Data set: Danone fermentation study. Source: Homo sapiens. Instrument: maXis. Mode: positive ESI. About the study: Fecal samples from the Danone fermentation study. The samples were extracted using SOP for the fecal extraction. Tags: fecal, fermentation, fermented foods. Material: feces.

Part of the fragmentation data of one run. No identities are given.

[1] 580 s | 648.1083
DOMINANT [50-100%]: [648.1100]
MINOR [5-20%]: [337.1062]
TRACE [0-5%]: [81.0298	117.0902	175.1307	206.1400	247.8286	306.2033	313.2011	338.1052	389.2492	628.7631	629.1010	629.4361	630.0878	645.4677	645.5054	646.4379]

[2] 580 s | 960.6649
DOMINANT [50-100%]: [960.6652]
MINOR [5-20%]: [930.6183	931.1221	931.6382	932.1528	958.6889]
TRACE [0-5%]: [158.9625	216.9201	226.9509	243.9455	362.9229	792.5894	853.5824	957.0998	957.6694	957.9974	958.1903	958.6050]

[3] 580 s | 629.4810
DOMINANT [50-100%]: [317.1738]
MAJOR [20-50%]: [318.1748]
MINOR [5-20%]: [87.0450	90.9758	101.0689	101.0947	158.9613	175.1325	226.9514	313.2001	347.2163	626.5064	627.5060]
TRACE [0-5%]: [267.1744	345.2174	346.2013	621.4210	625.5049]

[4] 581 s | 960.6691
DOMINANT [50-100%]: [960.6655]
MINOR [5-20%]: [930.6190	931.6404	958.6996]
TRACE [0-5%]: [226.9506	362.9245	505.3315	583.9023	621.4236	795.5539	911.6249	931.1174	932.1469	932.6653	957.6566	958.1830	958.3953	958.6438]

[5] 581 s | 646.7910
DOMINANT [50-100%]: [337.1070]
MAJOR [20-50%]: [267.1762	608.4330]
MINOR [5-20%]: [99.0809	158.9602	233.1768	244.1647	271.1529	305.8864	313.1944	361.2402	363.9024	496.3412	505.3408	563.3790	621.4279	643.4312]

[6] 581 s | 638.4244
DOMINANT [50-100%]: [638.4272]
MAJOR [20-50%]: [158.9634	226.9502	233.1716	248.1621	325.2021	337.1023	409.2663	496.3324	525.8467	635.5280	636.5216]
MINOR [5-20%]: [117.0889	157.0988	388.2407	389.2449	438.8013	445.2800]

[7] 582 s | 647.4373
DOMINANT [50-100%]: [647.4337]
MAJOR [20-50%]: [337.1046]
MINOR [5-20%]: [244.1677	247.8297	267.1768	389.2481	438.2899	447.2952	563.3790	608.4189]
TRACE [0-5%]: [81.0305	117.0920	186.1250	215.1451	305.8686	306.2039	467.2993	628.7634]

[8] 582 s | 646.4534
DOMINANT [50-100%]: [117.0920	267.1785	337.1035	409.2631	447.2870	563.3725	608.4193]
MAJOR [20-50%]: [175.1308	244.1655	247.8308	302.2050	313.2039	325.2184	331.2252	361.2340	364.2537	438.2894	643.4969]

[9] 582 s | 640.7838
DOMINANT [50-100%]: [638.0939	638.4274	638.7554]
MAJOR [20-50%]: [117.0896	325.1991	637.1837	637.4431	637.6789	637.9289	639.0919]
MINOR [5-20%]: [81.0305	186.1236	228.8158	331.2097	409.2652	496.3356	496.8405	638.6097]

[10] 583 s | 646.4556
DOMINANT [50-100%]: [186.1230	248.1636	267.1797	325.2294	337.1031	389.2449]
MAJOR [20-50%]: [117.0903	247.8292	273.1854	305.8667	306.2057	409.2687	447.2957	467.3065	563.3829	608.4216	621.4160	643.4953]

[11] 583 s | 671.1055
DOMINANT [50-100%]: [648.1061	648.4429	648.7791	669.5192]
MAJOR [20-50%]: [385.2345	649.1125	669.4304]
MINOR [5-20%]: [158.9659	226.9550	227.9506	365.1300	386.2348	389.2275	647.4418	647.7727	648.6683	649.4429	654.4876]

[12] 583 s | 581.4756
DOMINANT [50-100%]: [581.4759]
TRACE [0-5%]: [107.9657	175.1483	226.9488	236.7292	243.9408	329.2002	381.1721	447.9138	515.1618	559.3644	563.3960	565.1155	578.4470	579.4133	579.4594	579.5644	579.8722]

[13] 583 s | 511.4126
DOMINANT [50-100%]: [511.4128]
MINOR [5-20%]: [227.1392]
TRACE [0-5%]: [90.9771	139.0346	173.0855	228.1423	239.1187	271.2809	282.2767	338.1286	375.8931	453.3753	488.3601	508.1428	509.2603	509.3164	509.5079	509.5833]

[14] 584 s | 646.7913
DOMINANT [50-100%]: [99.0793	117.0904	186.1242	267.1742	273.1879	286.8586	305.8697	325.2219	331.2091	337.1056	380.7478	389.2561	409.2645	447.2928	505.3308	545.3740	563.3760	621.4257]

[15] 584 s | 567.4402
DOMINANT [50-100%]: [567.4401]
MAJOR [20-50%]: [226.9503	283.1687]
MINOR [5-20%]: [90.9777	284.1725	310.3180	362.9268	430.9182]
TRACE [0-5%]: [158.9633	212.1021	227.9559	294.9465	309.3345	312.3389	326.2782	337.1027	405.8048	565.5666]

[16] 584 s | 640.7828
DOMINANT [50-100%]: [638.0920	638.4277]
MAJOR [20-50%]: [247.8302	409.2656	637.4406	637.6881	638.7611]
MINOR [5-20%]: [81.0309	117.0911	267.1769	380.2444	438.8030	496.3326	505.3301	637.1923	637.9401	638.1934	639.0861]

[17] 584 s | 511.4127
DOMINANT [50-100%]: [511.4125]
MINOR [5-20%]: [227.1382]
TRACE [0-5%]: [101.0710	107.9661	216.9234	226.9470	228.1417	254.2500	479.2464	508.5760	509.8218]

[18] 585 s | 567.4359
DOMINANT [50-100%]: [226.9505	567.4349]
MAJOR [20-50%]: [158.9649	283.1648	430.9178]
MINOR [5-20%]: [157.1053	284.1638	294.8704	294.9399	311.1931	337.0974	362.9226	366.1284	564.3803	564.6329	564.7123	565.5479	565.5657]

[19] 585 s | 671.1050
DOMINANT [50-100%]: [648.1071	648.4457	648.7797]
MAJOR [20-50%]: [649.1124	669.4301	669.5076]
MINOR [5-20%]: [226.9545	385.2365	389.2299	602.5170	649.4388	667.4727]
TRACE [0-5%]: [362.9214	603.5121	647.4294	647.7772	648.1974	648.6649]

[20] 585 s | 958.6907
DOMINANT [50-100%]: [958.6953]
MAJOR [20-50%]: [505.3360	563.3745	621.4209]
MINOR [5-20%]: [226.9530	447.2969	503.3145	679.4650	680.4683	737.5004	738.5157	783.8703	795.5322	796.5490	853.5818	930.6197	936.6349	937.1411]

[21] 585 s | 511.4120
DOMINANT [50-100%]: [511.4117]
MINOR [5-20%]: [227.1398]
TRACE [0-5%]: [80.9471	90.9614	133.0809	148.9818	228.1459	307.2652	308.2720	311.1759	426.3209	445.2307	466.3826	469.3369	508.3309	509.3109	509.3360	509.8245]

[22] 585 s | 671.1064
DOMINANT [50-100%]: [648.1088	648.4437	648.7778]
MAJOR [20-50%]: [649.1141	669.4359	669.5110]
MINOR [5-20%]: [226.9499	385.2354	602.5137	648.3679	649.4455	667.7912]
TRACE [0-5%]: [90.9745	389.2306	417.2652	603.5198	649.7901	668.4523]

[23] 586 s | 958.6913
DOMINANT [50-100%]: [958.6887]
MAJOR [20-50%]: [447.2919	505.3302	563.3922	621.4220	679.4575	853.5916]
MINOR [5-20%]: [226.9509	389.2562	619.3990	737.5063	738.5104	795.5605	911.6311	936.6490	937.6461	950.1871	956.9695]

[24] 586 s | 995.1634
DOMINANT [50-100%]: [960.6727	961.1703]
MAJOR [20-50%]: [226.9499	961.6653	962.1705]
MINOR [5-20%]: [337.1023	959.6534	960.1604	962.6929	995.1666]
TRACE [0-5%]: [362.9353	991.1634]

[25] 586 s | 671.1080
DOMINANT [50-100%]: [648.1076	648.4431	648.7783]
MAJOR [20-50%]: [649.1104]
MINOR [5-20%]: [649.4447	649.7865	667.4476	669.4273	669.4994]
TRACE [0-5%]: [362.9258	385.2352	387.2522	647.4384	647.7557	648.0323	667.7895	668.4934	669.3712]

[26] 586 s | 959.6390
DOMINANT [50-100%]: [959.6474]
MINOR [5-20%]: [226.9484	447.2897	505.3267	563.3752	619.4060	621.4261	737.5029	795.5449	853.6086	930.6193	936.6473	957.1706	957.6434	957.6793]
TRACE [0-5%]: [87.0445	157.1035	911.6487]

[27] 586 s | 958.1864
DOMINANT [50-100%]: [226.9520	958.1810]
MAJOR [20-50%]: [158.9667	447.2935	505.3350	563.3785	621.4171	679.4622	737.5054	795.5469	853.5912	936.6474	937.6498]
MINOR [5-20%]: [117.0888	216.9235	680.4678	937.1354	953.7224]

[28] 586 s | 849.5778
DOMINANT [50-100%]: [849.5795]
MINOR [5-20%]: [226.9521	648.4413	783.8691	808.0037	827.0797	827.5725	845.6141	847.1139	847.2421	847.5997]
TRACE [0-5%]: [150.1107	243.9445	362.9364	466.0531	784.5456	846.6348	847.4656]

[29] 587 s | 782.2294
DOMINANT [50-100%]: [226.9498	496.3317	779.5388	782.2337]
MAJOR [20-50%]: [157.1028	305.8617	360.2537	379.2313	409.2643	467.3260	563.3802	583.3947	621.4295	670.4682	737.4982	762.5082	779.5899	780.5140]

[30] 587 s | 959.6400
DOMINANT [50-100%]: [959.6452]
MINOR [5-20%]: [226.9553	389.2492	505.3324	621.4167	679.4584	737.5035	795.5475	936.6303	937.1445	957.1680	957.6633]
TRACE [0-5%]: [447.2911	563.3820	854.5822	937.6440	949.6791	957.9749]

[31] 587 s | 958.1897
DOMINANT [50-100%]: [563.3712	958.1921]
MAJOR [20-50%]: [87.0439	226.9516	505.3284	621.4158	622.4223	679.4722	737.5068	738.5071	795.5306	853.5928	936.6318	937.6319]
MINOR [5-20%]: [117.0928	506.3421	937.1318	955.7198]

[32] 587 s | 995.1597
DOMINANT [50-100%]: [960.6682	961.1709	961.6665]
MAJOR [20-50%]: [962.1727]
MINOR [5-20%]: [226.9517	337.1046	959.6396	960.1557	961.0784	962.6744	991.1846]
TRACE [0-5%]: [343.2245	685.4420	937.6318	960.5684	960.7968	961.7499	963.1693]

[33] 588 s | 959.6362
DOMINANT [50-100%]: [959.6412]
MINOR [5-20%]: [737.5015	936.6337	937.1531	957.6546]
TRACE [0-5%]: [117.0906	226.9525	273.1820	505.3340	563.3752	621.4208	622.4152	679.4604	796.5536	893.6403	937.6445	957.1588	958.0033]

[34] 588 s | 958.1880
DOMINANT [50-100%]: [87.0430	936.6367	937.1351	958.1904]
MAJOR [20-50%]: [226.9509	389.2479	505.3383	506.3311	563.3746	621.4196	622.4244	679.4659	737.5001	853.5839	854.5918	937.6464	938.1310	955.6824]

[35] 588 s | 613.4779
DOMINANT [50-100%]: [611.3909	613.4827]
MAJOR [20-50%]: [301.1715	333.2063	611.8888]
MINOR [5-20%]: [226.9443	275.1601	302.1813	319.1107	329.2006	338.1023	408.9034	426.2258	504.9605	511.3125	610.4208	611.4834	611.7386]

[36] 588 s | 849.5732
DOMINANT [50-100%]: [849.5723]
MINOR [5-20%]: [157.1252	158.9629	264.1794	679.5223	784.2049	799.0453	805.5137	815.0306	827.0734	845.6039	845.6581	846.0637	847.2426	847.5963]
TRACE [0-5%]: [468.8150	843.0727	846.5845]

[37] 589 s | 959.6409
DOMINANT [50-100%]: [959.6423]
MINOR [5-20%]: [679.4586	936.6335	937.1410	957.1589	957.6683]
TRACE [0-5%]: [117.0897	226.9529	505.3323	563.3729	621.4146	737.4877	853.5853	911.6227	937.6378	957.3183	957.9766	958.0264]

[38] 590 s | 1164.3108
DOMINANT [50-100%]: [1164.3169]
MINOR [5-20%]: [1161.8314]
TRACE [0-5%]: [206.1416	226.9550	563.3776	621.4104	680.4595	737.5038	793.4899	960.6584	995.2190	1051.1554	1160.8066	1161.3323	1161.7529	1162.3363	1162.7356	1162.7974]

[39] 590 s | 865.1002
DOMINANT [50-100%]: [865.1121]
MAJOR [20-50%]: [860.9052	861.2617	863.5589]
MINOR [5-20%]: [226.9452	628.5738	647.7805	699.4949	841.5827	845.5832	857.5140	860.5951	860.8346	861.2040	861.5765	861.6713	861.7426	861.9322]

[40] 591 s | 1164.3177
DOMINANT [50-100%]: [1164.3177]
MINOR [5-20%]: [1162.7898]
TRACE [0-5%]: [331.1981	679.4500	699.4904	853.6065	961.1713	1098.5750	1102.6251	1145.3876	1153.8295	1156.7074	1160.9832	1161.3754	1161.7466	1161.8546	1162.2791	1162.3599]

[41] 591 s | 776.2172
DOMINANT [50-100%]: [267.1797	305.8718	409.2654	438.2906	447.2952	467.3090	467.8144	495.3253	496.3336	505.3400	525.3541	554.3738	737.5027]
MAJOR [20-50%]: [117.0888	458.3016	583.3935	612.9269	773.6026]

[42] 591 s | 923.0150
DOMINANT [50-100%]: [789.9911	923.0120]
MAJOR [20-50%]: [247.9335	677.9781	918.9669	919.3007	919.6611]
MINOR [5-20%]: [226.9536	321.9258	433.9474	454.9384	545.9471	565.9630	678.9695	838.6454	918.6881	919.9686	920.7032]

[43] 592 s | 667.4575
DOMINANT [50-100%]: [667.4560]
MINOR [5-20%]: [226.9513	365.1423	430.9101	648.1093	648.4407]
TRACE [0-5%]: [158.9630	285.8517	311.2884	325.1952	362.9222	385.2292	648.7875	649.1135	665.4881	665.5662	665.6033	665.8106]

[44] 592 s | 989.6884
DOMINANT [50-100%]: [989.6862]
MINOR [5-20%]: [226.9531	959.6503	960.1375	960.6651	961.1633	961.6703	987.2103	987.7100]
TRACE [0-5%]: [193.1245	337.1018	430.9226	735.4905	783.8754	924.2444	960.5991	985.6941	986.6987]

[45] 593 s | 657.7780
DOMINANT [50-100%]: [657.7744]
MAJOR [20-50%]: [373.2416	420.8819	654.5376	655.4585]
MINOR [5-20%]: [114.9490	117.0957	216.9234	229.1372	305.8669	332.2409	370.2406	380.2490	467.3022	588.4005	629.4410	654.4282	655.5562]

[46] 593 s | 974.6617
DOMINANT [50-100%]: [974.6613]
MAJOR [20-50%]: [226.9528	838.6453]
MINOR [5-20%]: [158.9616	200.9476	243.9420	362.9272	419.2534	430.9135	699.5014	700.4858	839.6658	919.3024	952.1662	952.6682	970.6082	971.6988	972.6846]

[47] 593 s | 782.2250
DOMINANT [50-100%]: [389.2508	438.7945	467.3043	496.8196	525.3546	679.4539	719.4922	778.5462	778.6437	779.5115	779.5925	780.5236	780.5817]

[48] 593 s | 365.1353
DOMINANT [50-100%]: [365.1352]
MINOR [5-20%]: [90.9764	226.9508]
TRACE [0-5%]: [151.0050	158.9610	161.0199	176.1302	184.8864	217.1176	227.9536	243.0969	298.9782	363.0232	363.2393]

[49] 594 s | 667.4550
DOMINANT [50-100%]: [667.4559]
MINOR [5-20%]: [226.9505]
TRACE [0-5%]: [117.0915	244.1611	267.1779	294.9363	305.8704	311.2972	362.9263	365.1333	387.2461	430.9122	648.1095	648.4464	648.7803	665.4423	665.5344	665.8027]

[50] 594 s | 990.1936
DOMINANT [50-100%]: [990.1887]
MINOR [5-20%]: [226.9498	960.6498	961.1676	987.7069	988.6798]
TRACE [0-5%]: [132.9874	325.1853	621.4154	679.4633	952.6639	959.6550	960.1509	961.6752	986.7019	987.1995	988.0881	988.2186]

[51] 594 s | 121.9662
DOMINANT [50-100%]: [121.9650	122.0967]
MINOR [5-20%]: [121.0841]
TRACE [0-5%]: [121.3544]

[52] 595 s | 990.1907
DOMINANT [50-100%]: [990.1903]
MAJOR [20-50%]: [988.6780]
MINOR [5-20%]: [987.2078	987.7075]
TRACE [0-5%]: [226.9516	505.3285	679.4688	795.5301	853.5971	959.6439	960.1370	960.6575	961.1738	961.6904	986.6274	986.6786	988.2122	988.4627]

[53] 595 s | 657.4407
DOMINANT [50-100%]: [657.4437]
MINOR [5-20%]: [99.0793	117.0886	157.1033	162.9987	200.1226	216.9221	226.9529	267.1755	373.2351	380.2457	389.2420	409.7673	496.3439	588.5411	654.5222	655.4302	655.4894]

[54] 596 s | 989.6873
DOMINANT [50-100%]: [989.6885]
TRACE [0-5%]: [99.0791	101.0717	226.9490	505.3321	563.3732	564.4071	679.4484	783.8701	838.6376	912.6224	959.6384	960.1555	961.1579	985.7070	986.6994	987.2109	987.7142]

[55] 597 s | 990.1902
DOMINANT [50-100%]: [990.1884]
MINOR [5-20%]: [988.6676]
TRACE [0-5%]: [226.9520	679.4668	737.5051	853.5852	959.6437	960.1354	960.6638	965.6743	966.1597	969.6842	985.7536	986.6895	987.2106	987.7126	988.2226	988.4607]

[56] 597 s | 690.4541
DOMINANT [50-100%]: [667.4534	667.7937]
MAJOR [20-50%]: [668.1277]
MINOR [5-20%]: [226.9552	403.2433	666.7733	667.1177	668.4594	668.7872	687.4557	687.5114	688.5077]
TRACE [0-5%]: [158.9645	352.9005	648.2186	667.9978	668.0662	687.1304]

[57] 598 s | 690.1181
DOMINANT [50-100%]: [667.4581	667.7928	668.1262]
MAJOR [20-50%]: [668.4622]
MINOR [5-20%]: [226.9513	403.2453	666.7385	667.1125	668.8059	686.4517	687.4384	687.5193	688.5184]
TRACE [0-5%]: [404.2442	420.8780	431.2864	488.8768	687.1419]

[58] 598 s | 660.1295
DOMINANT [50-100%]: [657.4435	657.7767]
MAJOR [20-50%]: [117.0904	658.1077	658.4441]
MINOR [5-20%]: [81.0320	99.0811	157.1023	175.1337	247.8306	267.1807	325.2118	380.2524	409.2659	438.2877	447.2964	467.3093	563.3785]

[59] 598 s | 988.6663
DOMINANT [50-100%]: [988.6693]
MINOR [5-20%]: [226.9505	447.2879	505.3292	679.4625	737.4973	795.5438	911.6252	960.1373	965.6621	966.1569	966.6622	986.1861	986.6919	986.9994]
TRACE [0-5%]: [736.5016	985.6346	986.9556]

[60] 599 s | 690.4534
DOMINANT [50-100%]: [667.4525	667.7903	668.1238]
MAJOR [20-50%]: [668.4561]
MINOR [5-20%]: [226.9513	667.1203	668.7960	669.1189	687.5071	690.4632]
TRACE [0-5%]: [403.2410	666.7791	667.3815	686.7967	687.1442	688.5052]

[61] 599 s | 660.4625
DOMINANT [50-100%]: [657.4376	657.7758]
MAJOR [20-50%]: [247.8313	267.1772	313.1983	447.2860	658.1066]
MINOR [5-20%]: [81.0331	157.1032	186.1251	215.1405	244.1628	287.1927	371.2328	380.2436	389.2495	505.3289	658.4421]

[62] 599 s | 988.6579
DOMINANT [50-100%]: [988.6630]
MINOR [5-20%]: [621.4252	965.6567	966.1634	966.6585	986.6979]
TRACE [0-5%]: [117.0895	389.2441	447.2935	563.3726	737.4926	795.5456	853.5903	854.5938	937.6298	967.1873	985.2504	986.1979]

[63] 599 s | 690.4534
DOMINANT [50-100%]: [667.4536	667.7906	668.1230]
MAJOR [20-50%]: [668.4605]
MINOR [5-20%]: [666.7670	667.1090	668.7937	669.1337	687.4600	687.5184]
TRACE [0-5%]: [403.2426	686.7878	688.5161]

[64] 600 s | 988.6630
DOMINANT [50-100%]: [988.6614]
MINOR [5-20%]: [226.9473	965.6588	966.1577	966.6578	986.1891	986.6907]
TRACE [0-5%]: [87.0434	447.2914	505.3354	563.3799	603.3966	621.4131	679.4653	737.5025	795.5428	912.6514	969.6663]

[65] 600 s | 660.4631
DOMINANT [50-100%]: [438.2867	657.4398	657.7679	658.1143]
MAJOR [20-50%]: [81.0320	117.0910	247.8276	286.8626	302.2056	313.2000	380.2430	409.2613	447.2946	467.3080	496.3239	505.3373	657.5041	658.4366]

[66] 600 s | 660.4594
DOMINANT [50-100%]: [247.8295	657.4383	657.7766]
MAJOR [20-50%]: [81.0309	87.0444	117.0896	186.1230	215.1450	248.1658	302.2021	305.8725	380.2452	389.2494	409.2648	409.7676	438.2867	447.2948	658.1084]

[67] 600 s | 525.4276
DOMINANT [50-100%]: [525.4285]
MAJOR [20-50%]: [226.9502	522.5927	523.5956]
MINOR [5-20%]: [133.0916	184.8895	204.9292	227.1371	228.1474	258.9140	268.9649	273.1798	372.9045	378.7151	474.0476	501.7899	522.4814	523.5591]

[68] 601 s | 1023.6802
DOMINANT [50-100%]: [989.6817	990.1887]
MAJOR [20-50%]: [988.6574	990.6877]
MINOR [5-20%]: [226.9480	989.1605	990.6320	991.1875]
TRACE [0-5%]: [158.9657	352.8998	362.9338	365.1359	989.0644	990.8508	991.6808	991.7201	1020.7177	1021.7867]

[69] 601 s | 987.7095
DOMINANT [50-100%]: [965.6664	966.1584	986.1866	987.7076]
MAJOR [20-50%]: [87.0439	387.2376	389.2494	505.3337	563.3785	679.4568	737.5042	854.6005	966.6685]
MINOR [5-20%]: [117.0938	313.1993	447.2936	911.6413	967.1627]

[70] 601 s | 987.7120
DOMINANT [50-100%]: [987.7067]
MAJOR [20-50%]: [795.5424	966.1591	986.1829]
MINOR [5-20%]: [226.9476	255.1609	273.1821	447.2887	621.4226	679.4537	680.4585	853.5995	911.6301	965.6547	966.6729	967.1840	983.7028	984.7299]

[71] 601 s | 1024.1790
DOMINANT [50-100%]: [989.6829	990.1851	990.6953]
MAJOR [20-50%]: [226.9492	988.6605	989.1627	991.1988]
MINOR [5-20%]: [365.1345	991.6935	1019.7292	1024.1755]
TRACE [0-5%]: [101.0686	216.9191	255.1572	294.9405	515.8806	1020.2368	1021.7253]

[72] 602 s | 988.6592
DOMINANT [50-100%]: [988.6640]
MINOR [5-20%]: [965.6631	966.1572	986.1841	986.6890]
TRACE [0-5%]: [87.0406	226.9501	563.3801	564.3847	680.4614	720.6442	795.5429	854.5895	911.6211	943.1458	960.1428	966.6592	985.7111]

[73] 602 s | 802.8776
DOMINANT [50-100%]: [783.5411	783.8737	784.2106	802.8774]
MAJOR [20-50%]: [226.9496	498.9014	784.5403]
MINOR [5-20%]: [158.9622	430.9110	566.8948	737.5412	759.5107	784.8704	799.5340	800.5601	800.8776	801.0198	801.2116]

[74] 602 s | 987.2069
DOMINANT [50-100%]: [965.6514	966.1572	966.6631	987.2067]
MAJOR [20-50%]: [87.0443	226.9508	563.3793	679.4587	737.4944	796.5360	853.5789	983.6747]
MINOR [5-20%]: [503.3277	621.4181	680.4564	795.5552	937.1301	967.1531]
